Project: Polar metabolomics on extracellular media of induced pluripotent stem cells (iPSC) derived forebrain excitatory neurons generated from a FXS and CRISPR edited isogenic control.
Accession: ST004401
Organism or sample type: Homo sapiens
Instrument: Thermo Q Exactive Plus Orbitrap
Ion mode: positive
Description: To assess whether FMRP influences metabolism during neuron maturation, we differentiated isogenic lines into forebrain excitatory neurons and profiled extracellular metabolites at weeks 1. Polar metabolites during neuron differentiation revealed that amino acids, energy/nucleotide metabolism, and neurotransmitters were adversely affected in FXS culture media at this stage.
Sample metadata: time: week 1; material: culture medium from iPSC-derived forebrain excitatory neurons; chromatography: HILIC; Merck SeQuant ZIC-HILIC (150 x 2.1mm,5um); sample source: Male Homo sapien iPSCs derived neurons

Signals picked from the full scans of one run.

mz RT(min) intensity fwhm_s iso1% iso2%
220.040 11.61 4.3e4 45 - -
292.908 11.61 2.2e4 15 - -
177.061 11.61 2.0e4 10 - -
174.112 11.61 1.8e4 15 - -
199.108 11.61 1.6e4 22 - -
183.113 11.61 1.6e4 15 - -
150.066 11.61 1.6e4 17 - -
97.992 11.64 4.5e5 270 - -
405.199 11.64 3.2e4 77 - -
304.937 11.64 2.5e4 26 - -
220.169 11.64 2.4e4 22 - -
286.238 11.64 2.0e4 34 - -
195.059 11.64 1.8e4 16 - -
74.117 11.64 1.7e4 10 - -
157.108 11.66 3.4e4 16 - -
582.273 11.66 2.6e4 33 - -
122.970 11.66 2.3e4 15 - -
84.056 11.66 2.3e4 28 - -
365.105 11.66 2.2e4 26 - -
216.066 11.66 1.9e4 41 - -
200.165 11.66 1.9e4 15 - -
199.176 11.66 1.8e4 52 - -
274.057 11.69 4.0e4 77 - -
261.946 11.69 3.2e4 70 - -
167.090 11.69 3.1e4 102 - -
198.124 11.69 2.1e4 16 - -
162.076 11.69 1.9e4 10 - -
119.093 11.69 1.7e4 15 - -
217.950 11.71 4.2e4 74 - -
291.068 11.71 3.0e4 60 - -
118.074 11.71 2.5e4 13 - -
207.018 11.71 1.8e4 19 - -
203.007 11.73 5.3e4 73 - -
180.138 11.73 2.8e4 51 - -
290.034 11.73 2.7e4 70 - -
168.102 11.73 2.6e4 41 - -
187.945 11.73 2.2e4 16 - -
340.267 11.73 1.8e4 19 - -
163.033 11.76 2.7e4 45 - -
244.934 11.76 2.6e4 38 - -
